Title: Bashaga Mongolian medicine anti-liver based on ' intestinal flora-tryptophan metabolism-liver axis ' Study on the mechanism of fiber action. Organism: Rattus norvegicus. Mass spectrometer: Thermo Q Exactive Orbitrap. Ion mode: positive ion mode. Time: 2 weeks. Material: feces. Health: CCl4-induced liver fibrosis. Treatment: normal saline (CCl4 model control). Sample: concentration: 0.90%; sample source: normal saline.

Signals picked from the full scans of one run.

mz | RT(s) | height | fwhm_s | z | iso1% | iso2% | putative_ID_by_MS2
262.1440 | 494 | 3.6e6 | 9 | - | - | - |
409.3466 | 494 | 3.4e6 | 9 | 1 | 32 | - |
439.3574 | 501 | 6.0e6 | 9 | 1 | 30 | - |
279.2321 | 507 | 3.3e7 | 9 | 1 | 19 | 2 |
297.2427 | 507 | 2.3e7 | 9 | 1 | 19 | - |
319.2246 | 507 | 3.5e6 | 9 | 1 | 16 | - |
214.2168 | 507 | 3.5e6 | 9 | 1 | 13 | - | C13H28NO+
379.2846 | 510 | 6.8e6 | 9 | 1 | 25 | - | C23H39O4+
149.0235 | 518 | 3.5e7 | 9 | 1 | 9 | - |
112.0184 | 518 | 6.3e6 | 58 | - | - | - |
279.1592 | 518 | 6.2e6 | 9 | 1 | 18 | - |
205.0861 | 518 | 4.7e6 | 9 | 1 | 11 | - | C12H13O3+
190.0501 | 518 | 2.8e6 | 9 | - | - | - | C10H8NO3+
359.2945 | 523 | 1.8e7 | 9 | 1 | 27 | - | C24H39O2+
441.3729 | 523 | 6.4e6 | 9 | 1 | 37 | - |
341.2840 | 523 | 3.7e6 | 9 | 1 | 25 | - |
455.3522 | 525 | 1.7e7 | 9 | 1 | 32 | - |
437.3417 | 525 | 4.9e6 | 9 | 1 | 31 | - | C30H45O2+
112.0184 | 527 | 7.2e6 | 22 | - | - | - |
141.9836 | 527 | 4.3e6 | 93 | - | - | - |
482.3245 | 529 | 1.0e7 | 11 | 1 | 23 | - |
353.2685 | 531 | 4.6e6 | 9 | 1 | 26 | - |
283.2633 | 533 | 1.7e8 | 8 | 1 | 20 | 2 |
265.2528 | 533 | 1.6e8 | 8 | 1 | 19 | 2 | C18H34O2 [M+H-H2O]+
247.2422 | 533 | 3.6e7 | 8 | 1 | 18 | - | C18H31+
398.2202 | 533 | 1.4e7 | 11 | 1 | 20 | 41 |
439.2467 | 533 | 6.6e6 | 11 | 1 | 24 | 37 |
213.1851 | 533 | 6.2e6 | 8 | - | - | - | C13H25O2+
199.1695 | 533 | 5.9e6 | 8 | - | - | - |
195.1746 | 533 | 5.3e6 | 8 | - | - | - |
345.2377 | 533 | 5.3e6 | 13 | - | - | - |
227.2007 | 533 | 5.1e6 | 8 | 1 | 18 | - | C14H27O2+
149.1327 | 533 | 4.8e6 | 8 | 1 | 9 | - |
209.1902 | 533 | 4.8e6 | 8 | 1 | 11 | - | C14H25O+
185.1539 | 533 | 4.7e6 | 8 | - | - | - |
181.1589 | 533 | 4.7e6 | 8 | - | - | - |
163.1483 | 533 | 4.5e6 | 11 | 1 | 15 | - | C12H19+
167.1433 | 533 | 4.3e6 | 8 | - | - | - |
171.1381 | 533 | 4.1e6 | 8 | - | - | - |
157.1225 | 533 | 4.0e6 | 8 | - | - | - |
153.1276 | 533 | 3.9e6 | 8 | - | - | - |
191.1796 | 533 | 3.7e6 | 11 | 1 | 17 | - |
396.2198 | 533 | 3.6e6 | 11 | 1 | 24 | - |
135.1170 | 533 | 3.6e6 | 11 | 1 | 9 | - |
118.0655 | 533 | 3.1e6 | 11 | - | - | - |
139.1120 | 533 | 3.0e6 | 8 | - | - | - |
396.2046 | 533 | 2.8e6 | 13 | 1 | 16 | 34 |
143.1069 | 533 | 2.6e6 | 8 | - | - | - |
241.2163 | 533 | 2.4e6 | 8 | - | - | - |
425.3416 | 535 | 1.2e7 | 8 | 1 | 32 | - |
407.3311 | 535 | 4.1e6 | 11 | 1 | 32 | - |
429.3189 | 535 | 3.5e6 | 8 | - | - | - |
467.3133 | 535 | 3.2e6 | 8 | - | - | - |
427.3574 | 538 | 4.1e7 | 8 | 1 | 29 | 4 | C29H47O2+
409.3467 | 538 | 3.6e7 | 8 | 1 | 31 | 5 | C29H45O+
177.1640 | 538 | 7.7e6 | 11 | 1 | 14 | - |
391.3361 | 538 | 5.5e6 | 8 | 1 | 32 | - |
436.3401 | 538 | 4.8e6 | 8 | 1 | 31 | - |
441.3730 | 540 | 1.7e7 | 9 | 1 | 31 | 5 |
423.3623 | 540 | 1.5e7 | 13 | 1 | 32 | 5 |
324.2899 | 542 | 5.2e7 | 9 | 1 | 21 | - |
131.1626 | 542 | 4.4e6 | 17 | - | - | - |
512.3798 | 542 | 2.7e6 | 9 | - | - | - | C25H54NO9+
365.3052 | 546 | 4.0e6 | 9 | 1 | 22 | - | C23H41O3+
524.3715 | 548 | 1.2e7 | 9 | 1 | 28 | 5 | LPC 18:0, C26H54NO7P [M+H]+
485.3562 | 548 | 3.0e6 | 11 | 2 | 62 | - |
457.3679 | 551 | 1.1e7 | 9 | 1 | 32 | - | C30H49O3+
112.0184 | 551 | 8.1e6 | 9 | - | - | - |
463.3430 | 551 | 4.8e6 | 9 | 2 | 42 | - |
110.0205 | 551 | 3.4e6 | 49 | - | - | - |
424.3271 | 551 | 3.3e6 | 11 | 1 | 24 | - |
309.2425 | 553 | 4.1e6 | 9 | - | - | - |
441.3300 | 553 | 3.8e6 | 9 | 2 | 51 | - |
277.2164 | 553 | 2.5e6 | 9 | 1 | 20 | - | C18H29O2+
299.2583 | 555 | 4.1e7 | 9 | 1 | 20 | 2 |
281.2477 | 555 | 1.1e7 | 9 | 1 | 17 | 9 | C18H33O2+
253.2527 | 555 | 1.0e7 | 9 | 1 | 17 | - | C17H33O+
263.2371 | 555 | 7.6e6 | 9 | 1 | 19 | - |
396.2046 | 555 | 3.2e6 | 9 | 1 | 21 | 37 |
245.2265 | 555 | 2.9e6 | 9 | - | - | - | C18H29+
455.3344 | 557 | 3.5e7 | 6 | 1 | 26 | 5 | C24H48NaO6+
380.3007 | 557 | 2.8e6 | 11 | 1 | 20 | - |
820.5985 | 557 | 2.6e6 | 13 | 1 | 44 | 14 |
441.3730 | 559 | 5.0e8 | 11 | 1 | 33 | 5 | C30H49O2+
423.3623 | 559 | 3.0e8 | 11 | 1 | 32 | 4 |
405.3518 | 559 | 1.7e7 | 11 | 1 | 28 | - |
217.1953 | 559 | 1.3e7 | 11 | 1 | 16 | - | C16H25+
203.1796 | 559 | 1.2e7 | 11 | 1 | 14 | - | C15H23+
221.1901 | 559 | 1.0e7 | 8 | 1 | 12 | - |
383.3310 | 559 | 8.9e6 | 8 | 1 | 26 | - | C27H43O+
219.1745 | 559 | 8.6e6 | 11 | 1 | 16 | - |
189.1639 | 559 | 8.6e6 | 11 | 1 | 14 | - | C14H21+
207.1745 | 559 | 8.0e6 | 11 | 1 | 12 | - |
247.2057 | 559 | 7.6e6 | 11 | 1 | 20 | - |
233.1901 | 559 | 6.6e6 | 8 | 1 | 13 | - | C16H25O+
177.1640 | 559 | 6.3e6 | 11 | 1 | 14 | - |
466.3297 | 559 | 5.9e6 | 8 | 1 | 33 | - |
215.1796 | 559 | 5.3e6 | 11 | 1 | 15 | - |
482.3996 | 559 | 5.3e6 | 8 | 1 | 33 | - |
201.1639 | 559 | 5.2e6 | 11 | - | - | - |
776.5725 | 559 | 5.1e6 | 8 | 1 | 48 | 10 | C38H82NO14+
229.1952 | 559 | 4.8e6 | 11 | 1 | 21 | - |
365.3204 | 559 | 4.7e6 | 11 | 1 | 24 | - |
195.1746 | 559 | 4.4e6 | 11 | - | - | - |
175.1483 | 559 | 4.4e6 | 11 | - | - | - |
411.3623 | 559 | 4.1e6 | 8 | 1 | 44 | - |
149.1327 | 559 | 4.1e6 | 11 | 1 | 6 | - |
191.1796 | 559 | 3.6e6 | 11 | - | - | - |
315.2684 | 559 | 3.5e6 | 6 | 1 | 18 | - |
205.1588 | 559 | 3.4e6 | 11 | 1 | 14 | - |
135.1170 | 559 | 2.9e6 | 8 | - | - | - |
161.1326 | 559 | 2.9e6 | 8 | - | - | - |
133.1014 | 559 | 2.8e6 | 11 | - | - | - |
163.1483 | 559 | 2.7e6 | 11 | - | - | - |
119.0859 | 559 | 2.5e6 | 8 | - | - | - |
147.1170 | 559 | 2.5e6 | 11 | - | - | - |
187.1483 | 559 | 2.4e6 | 11 | - | - | - |
732.5466 | 561 | 6.3e6 | 8 | 1 | 41 | 13 |
245.1901 | 561 | 3.9e6 | 8 | - | - | - |
688.5202 | 563 | 8.7e6 | 11 | 1 | 36 | 7 |
469.3293 | 565 | 2.6e6 | 9 | 1 | 22 | - |
644.4944 | 568 | 6.8e6 | 9 | 1 | 35 | 9 |
112.0184 | 570 | 8.4e6 | 43 | - | - | - |
600.4683 | 570 | 6.5e6 | 9 | 1 | 34 | - | C30H62O10 [M+NH4]+
237.2215 | 570 | 5.2e6 | 9 | 1 | 15 | - |
219.2110 | 570 | 2.6e6 | 9 | - | - | - | C16H27+
269.2477 | 572 | 1.4e7 | 9 | 1 | 17 | - |
556.4424 | 572 | 7.4e6 | 9 | 1 | 27 | 5 |
293.2477 | 572 | 4.4e6 | 11 | 1 | 20 | - |
269.2840 | 572 | 3.8e6 | 9 | 1 | 16 | - |
455.3522 | 572 | 2.4e6 | 9 | 1 | 31 | - |
131.1626 | 574 | 5.3e6 | 22 | - | - | - |
512.4160 | 574 | 4.2e6 | 11 | 1 | 30 | - |
468.3900 | 576 | 4.2e6 | 6 | 1 | 25 | - |
300.2899 | 578 | 4.7e7 | 9 | 1 | 19 | - |
407.3159 | 578 | 5.2e6 | 6 | 1 | 29 | - | C25H43O4+
337.2738 | 581 | 4.4e7 | 9 | 1 | 21 | - | C21H37O3+
263.2371 | 581 | 4.4e7 | 9 | 1 | 19 | - | C18H31O+
355.2844 | 581 | 4.2e7 | 9 | 1 | 21 | 2 |
245.2266 | 581 | 1.6e7 | 9 | 1 | 19 | - | C18H29+
226.6191 | 581 | 5.1e6 | 9 | - | - | - |
247.1324 | 581 | 3.4e6 | 9 | 2 | 28 | - |
303.2321 | 581 | 2.5e6 | 9 | 1 | 20 | - |
322.2742 | 583 | 3.3e6 | 9 | - | - | - |
379.3210 | 583 | 2.7e6 | 6 | - | - | - | C24H43O3+
526.3956 | 585 | 3.1e6 | 9 | 1 | 32 | - | C26H56NO9+
439.3575 | 587 | 1.9e8 | 9 | 1 | 33 | 5 |
421.3467 | 587 | 5.8e7 | 9 | 1 | 32 | - |
479.3138 | 587 | 6.3e6 | 9 | 1 | 31 | - |
245.1902 | 587 | 6.0e6 | 11 | - | - | - | C17H25O+
381.3154 | 587 | 5.3e6 | 9 | - | - | - | C27H41O+
219.1746 | 587 | 4.8e6 | 9 | 1 | 17 | - |
313.2528 | 587 | 3.2e6 | 6 | - | - | - |
409.3468 | 587 | 3.1e6 | 9 | 1 | 33 | - | C29H45O+
457.3679 | 587 | 3.0e6 | 9 | 1 | 34 | - |
207.1746 | 587 | 2.6e6 | 9 | - | - | - |
203.1797 | 587 | 2.5e6 | 9 | - | - | - |
482.3693 | 589 | 4.4e6 | 9 | 1 | 23 | - |
335.1517 | 589 | 3.3e6 | 6 | - | - | - |
279.2321 | 591 | 1.0e7 | 9 | 1 | 17 | - | C18H31O2+
467.3274 | 591 | 2.9e6 | 6 | - | - | - | C29H43N2O3+
285.2426 | 591 | 2.4e6 | 11 | - | - | - |
281.2477 | 593 | 1.4e7 | 9 | 1 | 17 | - |
438.3429 | 593 | 4.0e6 | 9 | - | - | - |
267.2685 | 593 | 3.6e6 | 9 | 1 | 17 | - |
285.2789 | 593 | 2.4e6 | 9 | - | - | - |
331.2244 | 596 | 5.3e6 | 15 | 1 | 22 | - |
309.2425 | 598 | 8.6e6 | 13 | 1 | 21 | - |
277.2164 | 598 | 3.3e6 | 13 | 1 | 16 | - |
326.3054 | 600 | 4.4e7 | 6 | 1 | 20 | 2 |
394.3164 | 600 | 3.0e6 | 11 | 1 | 25 | - | C20H44NO6+
295.2634 | 602 | 1.5e8 | 9 | 1 | 22 | 2 |
263.2371 | 602 | 8.0e7 | 9 | 1 | 19 | 2 |
313.2737 | 602 | 4.6e7 | 9 | 1 | 21 | 2 |
245.2265 | 602 | 2.6e7 | 9 | 1 | 17 | - |
199.1696 | 602 | 2.5e6 | 9 | - | - | - |
314.3054 | 604 | 8.0e6 | 9 | 1 | 23 | - |
144.9823 | 604 | 2.4e6 | 71 | - | - | - |
329.2476 | 611 | 3.6e6 | 9 | 1 | 27 | - |
336.2899 | 611 | 2.5e6 | 9 | - | - | - | C21H38NO2+
375.3259 | 615 | 8.2e6 | 9 | - | - | - |
256.2637 | 615 | 6.4e6 | 9 | 1 | 16 | - |
393.3364 | 615 | 3.9e6 | 11 | 1 | 22 | - | C25H45O3+
156.9909 | 615 | 3.6e6 | 51 | - | - | - |
309.2425 | 615 | 3.1e6 | 9 | 1 | 20 | - |
113.0171 | 615 | 2.9e6 | 68 | - | - | - |
338.3417 | 617 | 3.5e6 | 13 | 1 | 24 | - | C22H43NO [M+H]+
448.2950 | 619 | 5.5e6 | 9 | 1 | 29 | - |
426.3129 | 619 | 2.6e6 | 6 | 1 | 44 | - |
111.0207 | 621 | 5.7e7 | 66 | 1 | 1 | - |
423.3622 | 621 | 4.7e7 | 9 | 1 | 31 | 6 |
311.2581 | 621 | 2.4e7 | 9 | 1 | 21 | - |
112.0184 | 621 | 2.2e7 | 41 | - | - | - |
567.4046 | 621 | 1.2e7 | 9 | 1 | 40 | - | C36H55O5+
131.5337 | 621 | 1.2e7 | 66 | - | - | - |
441.3729 | 621 | 1.1e7 | 9 | 1 | 33 | - |
279.2320 | 621 | 1.1e7 | 9 | 1 | 17 | - |
132.5314 | 621 | 4.7e6 | 62 | - | - | - |
585.4150 | 621 | 4.0e6 | 9 | 1 | 36 | - |
405.3518 | 621 | 3.3e6 | 9 | - | - | - |
183.0102 | 621 | 3.2e6 | 66 | - | - | - |
409.3103 | 621 | 3.1e6 | 9 | 1 | 26 | - | C28H41O2+
217.1953 | 621 | 2.5e6 | 9 | - | - | - |
333.2401 | 623 | 1.2e7 | 11 | 1 | 20 | - | C19H34NaO3+
428.3160 | 623 | 3.1e6 | 6 | 1 | 35 | - | C27H41NO3 [M+H]+
305.2475 | 626 | 4.3e6 | 9 | 1 | 21 | - |
207.0177 | 626 | 3.8e6 | 66 | 1 | 11 | 40 |
361.1672 | 626 | 2.5e6 | 9 | - | - | - |
181.0146 | 628 | 7.2e6 | 77 | - | - | - |
394.3317 | 628 | 5.1e6 | 9 | 1 | 26 | - | C24H44NO3+
111.5223 | 628 | 4.7e6 | 51 | - | - | - |
481.3657 | 628 | 2.5e6 | 38 | - | - | - |
139.9880 | 630 | 3.4e7 | 70 | - | - | - |
141.9835 | 630 | 1.3e7 | 70 | 1 | 5 | 13 |
154.9904 | 630 | 1.1e7 | 62 | 1 | 3 | - |
411.3623 | 630 | 8.6e6 | 11 | 1 | 31 | - | C29H47O+
184.9858 | 630 | 6.2e6 | 83 | 1 | 6 | 40 |
393.3517 | 630 | 6.0e6 | 9 | 1 | 32 | - |
282.2793 | 632 | 3.1e6 | 9 | - | - | - |
455.3500 | 632 | 3.0e6 | 9 | 1 | 35 | - |
337.1673 | 634 | 8.9e6 | 9 | 1 | 19 | 37 |
256.2636 | 634 | 5.0e6 | 9 | 1 | 17 | - | C16H34NO+
357.3000 | 636 | 1.3e7 | 9 | 1 | 24 | - |
339.2894 | 636 | 1.2e7 | 9 | - | - | - | C21H40O4 [M+H-H2O]+
182.9854 | 636 | 4.9e6 | 55 | - | - | - |
169.9775 | 636 | 3.0e6 | 55 | - | - | - |
499.3399 | 638 | 1.1e7 | 9 | 1 | 37 | - |
311.2580 | 638 | 7.5e6 | 9 | 1 | 20 | - |
459.3471 | 638 | 4.0e6 | 11 | 1 | 37 | - | C29H47O4+
521.3849 | 638 | 2.6e6 | 9 | 2 | 54 | - |
499.3714 | 641 | 4.3e6 | 9 | 2 | 55 | - |
501.2980 | 641 | 3.8e6 | 6 | - | - | - |
497.3605 | 641 | 3.2e6 | 9 | 1 | 33 | - |
483.3659 | 641 | 2.6e6 | 6 | - | - | - |
270.2793 | 643 | 9.6e6 | 8 | 1 | 17 | - |
621.4703 | 643 | 6.2e6 | 8 | - | - | - |
369.2977 | 643 | 4.6e6 | 6 | - | - | - |
477.3589 | 643 | 4.4e6 | 8 | 2 | 60 | - |
479.8365 | 643 | 3.2e6 | 8 | 2 | 54 | - |
455.3461 | 645 | 5.4e6 | 11 | 2 | 56 | - |
457.8233 | 645 | 5.3e6 | 6 | 2 | 40 | - |
144.9823 | 645 | 4.6e6 | 51 | - | - | - |
892.6562 | 645 | 3.1e6 | 6 | 1 | 49 | - | C44H94NO16+
205.0173 | 645 | 2.6e6 | 62 | 1 | 9 | - |
110.5222 | 645 | 2.4e6 | 57 | - | - | - |
848.6304 | 647 | 5.9e6 | 8 | 1 | 46 | 14 | C42H90NO15+
435.8102 | 647 | 2.5e6 | 6 | 2 | 29 | - |
297.2789 | 649 | 2.5e8 | 8 | 1 | 21 | 2 |
265.2527 | 649 | 5.1e7 | 8 | 1 | 19 | - | C18H33O+
336.2897 | 649 | 4.5e7 | 8 | 1 | 22 | - | C21H38NO2+
247.2421 | 649 | 1.8e7 | 8 | 1 | 17 | - | C18H31+
283.2633 | 649 | 3.5e6 | 8 | - | - | - |
315.2895 | 649 | 3.3e6 | 8 | - | - | - | C19H39O3+
804.6038 | 651 | 8.2e6 | 9 | 1 | 38 | - |
809.5580 | 651 | 2.6e6 | 9 | 1 | 52 | - |
760.5778 | 653 | 1.2e7 | 9 | 1 | 39 | 8 |
765.5325 | 653 | 3.4e6 | 9 | 1 | 40 | - |
591.4597 | 655 | 1.4e7 | 9 | 1 | 37 | - |
716.5515 | 655 | 1.3e7 | 9 | 1 | 39 | 8 |
569.4778 | 655 | 1.2e7 | 9 | 1 | 34 | - |
721.5065 | 655 | 3.6e6 | 9 | 1 | 43 | - |
413.3416 | 655 | 3.3e6 | 13 | 1 | 25 | - | C28H45O2+
672.5256 | 658 | 1.1e7 | 9 | 1 | 38 | 12 |
677.4807 | 658 | 2.9e6 | 6 | 1 | 35 | - |
110.0205 | 660 | 2.6e7 | 72 | - | - | - |
628.4995 | 660 | 1.0e7 | 8 | 1 | 35 | 7 |
273.2578 | 660 | 6.1e6 | 8 | 1 | 22 | - | C20H33+
364.3212 | 660 | 3.1e6 | 6 | 1 | 18 | - |
633.4542 | 660 | 3.1e6 | 8 | 1 | 33 | - |
102.0919 | 660 | 2.7e6 | 107 | - | - | - | C5H12NO+
313.2738 | 662 | 1.3e7 | 8 | 1 | 20 | - |
335.2558 | 662 | 1.0e7 | 8 | 1 | 20 | - |
299.2583 | 662 | 4.7e6 | 8 | 1 | 19 | - |
584.4734 | 664 | 7.8e6 | 8 | 1 | 29 | - |
328.3211 | 666 | 2.6e7 | 8 | 1 | 20 | - |
540.4475 | 666 | 7.1e6 | 8 | 1 | 25 | - | C28H62NO8+
189.1640 | 666 | 4.1e6 | 10 | - | - | - |
177.1640 | 666 | 2.6e6 | 10 | - | - | - |
411.3623 | 668 | 9.6e7 | 8 | 1 | 30 | 4 | C29H47O+
393.3517 | 668 | 1.8e7 | 8 | 1 | 30 | - |
468.3215 | 668 | 7.5e6 | 6 | 1 | 29 | - |
284.2949 | 668 | 5.6e6 | 8 | - | - | - |
217.1953 | 668 | 4.7e6 | 10 | 1 | 18 | - | C16H25+
496.4212 | 668 | 4.5e6 | 8 | 1 | 31 | - |
452.3949 | 668 | 3.2e6 | 6 | 1 | 29 | - |
193.1590 | 668 | 2.5e6 | 8 | - | - | - | C13H21O+
446.3392 | 670 | 4.6e6 | 8 | 1 | 33 | - |
308.2948 | 672 | 1.1e7 | 8 | - | - | - |
485.3606 | 674 | 7.1e6 | 6 | 1 | 30 | - |
144.9823 | 683 | 5.0e6 | 24 | - | - | - |
403.3575 | 683 | 2.6e6 | 9 | - | - | - | C27H47O2+
427.3574 | 685 | 2.2e7 | 9 | 1 | 30 | - | C29H47O2+
409.3468 | 685 | 2.1e7 | 9 | 1 | 30 | - | C29H45O+
338.3418 | 685 | 6.3e6 | 15 | 1 | 25 | - | C22H43NO [M+H]+
378.3368 | 685 | 5.8e6 | 6 | - | - | - |
445.3680 | 685 | 3.7e6 | 13 | 1 | 33 | - | C29H49O3+
406.3295 | 687 | 1.1e7 | 11 | 1 | 25 | 3 |
591.4604 | 687 | 3.5e6 | 6 | 1 | 40 | - |
645.4705 | 687 | 2.7e6 | 13 | 1 | 37 | - |
615.4597 | 687 | 2.7e6 | 19 | 1 | 39 | - |
613.4442 | 687 | 2.5e6 | 13 | 1 | 50 | - |
440.3264 | 687 | 2.5e6 | 13 | 1 | 30 | - |
293.2476 | 698 | 5.8e6 | 9 | 1 | 21 | - | C19H33O2+
284.2949 | 698 | 2.5e6 | 9 | 1 | 19 | - |
459.3472 | 702 | 1.2e7 | 6 | 1 | 40 | - | C29H47O4+
112.0184 | 702 | 7.5e6 | 9 | - | - | - |
617.4753 | 702 | 4.9e6 | 9 | 1 | 38 | - |
128.1437 | 702 | 3.2e6 | 98 | - | - | - |
279.2320 | 702 | 2.6e6 | 11 | 1 | 23 | - | C18H31O2+
425.3780 | 709 | 2.6e6 | 9 | 1 | 31 | - | C30H49O+
433.2850 | 711 | 3.9e7 | 9 | 1 | 29 | 4 |
432.2777 | 711 | 9.5e6 | 9 | - | - | - |
417.2541 | 711 | 5.6e6 | 9 | - | - | - |
346.3106 | 711 | 5.4e6 | 9 | - | - | - |
427.3573 | 713 | 2.5e6 | 11 | 1 | 30 | - |
110.0205 | 715 | 9.0e6 | 13 | - | - | - |
112.0184 | 715 | 8.3e6 | 11 | - | - | - |
409.3466 | 715 | 5.6e6 | 9 | 1 | 35 | - | C29H45O+
144.9823 | 717 | 5.4e6 | 26 | - | - | - |
146.9805 | 717 | 2.6e6 | 109 | - | - | - |
284.2949 | 719 | 1.1e8 | 8 | 1 | 18 | 2 |
407.3673 | 719 | 1.0e7 | 8 | 1 | 32 | - | C30H47+
465.3707 | 719 | 6.9e6 | 6 | 1 | 35 | 6 |
312.3261 | 719 | 4.4e6 | 6 | - | - | - |
401.3416 | 719 | 3.4e6 | 13 | 1 | 28 | - |
432.3599 | 719 | 2.7e6 | 8 | 1 | 31 | - |
298.3105 | 726 | 2.8e6 | 9 | - | - | - |
112.0184 | 728 | 1.1e7 | 11 | - | - | - |
371.3675 | 728 | 4.1e6 | 21 | 1 | 29 | - | C27H47+
110.0205 | 730 | 5.8e6 | 19 | - | - | - |
310.3105 | 730 | 5.6e6 | 9 | 1 | 24 | - |
107.9673 | 734 | 3.7e6 | 51 | - | - | - |
201.9758 | 734 | 3.1e6 | 41 | - | - | - |
186.9813 | 736 | 2.4e6 | 38 | - | - | - |
463.3550 | 743 | 3.8e6 | 13 | 1 | 32 | - |
352.2847 | 743 | 2.5e6 | 6 | - | - | - | C21H38NO3+
605.4754 | 749 | 1.4e7 | 9 | 1 | 39 | - |
427.3574 | 749 | 9.2e6 | 9 | 1 | 36 | - |
583.4936 | 749 | 7.9e6 | 9 | 1 | 41 | - |
326.3419 | 749 | 7.7e6 | 9 | 1 | 19 | - |
446.3729 | 749 | 3.7e6 | 17 | - | - | - |
553.3902 | 749 | 2.9e6 | 9 | 1 | 46 | - |
144.9823 | 754 | 5.5e6 | 36 | - | - | - |
445.3680 | 758 | 1.0e7 | 15 | - | - | - | C29H49O3+
310.3106 | 758 | 6.6e6 | 8 | 1 | 19 | - |
393.2976 | 764 | 1.5e7 | 9 | 1 | 22 | - |
437.3393 | 766 | 6.7e6 | 9 | 1 | 28 | - |
415.3572 | 766 | 6.4e6 | 11 | 1 | 32 | - |
397.3469 | 766 | 4.8e6 | 9 | 1 | 29 | - |
102.0919 | 771 | 3.3e6 | 56 | - | - | - | C5H12NO+
425.3779 | 773 | 3.2e6 | 9 | 1 | 26 | - | C30H49O+
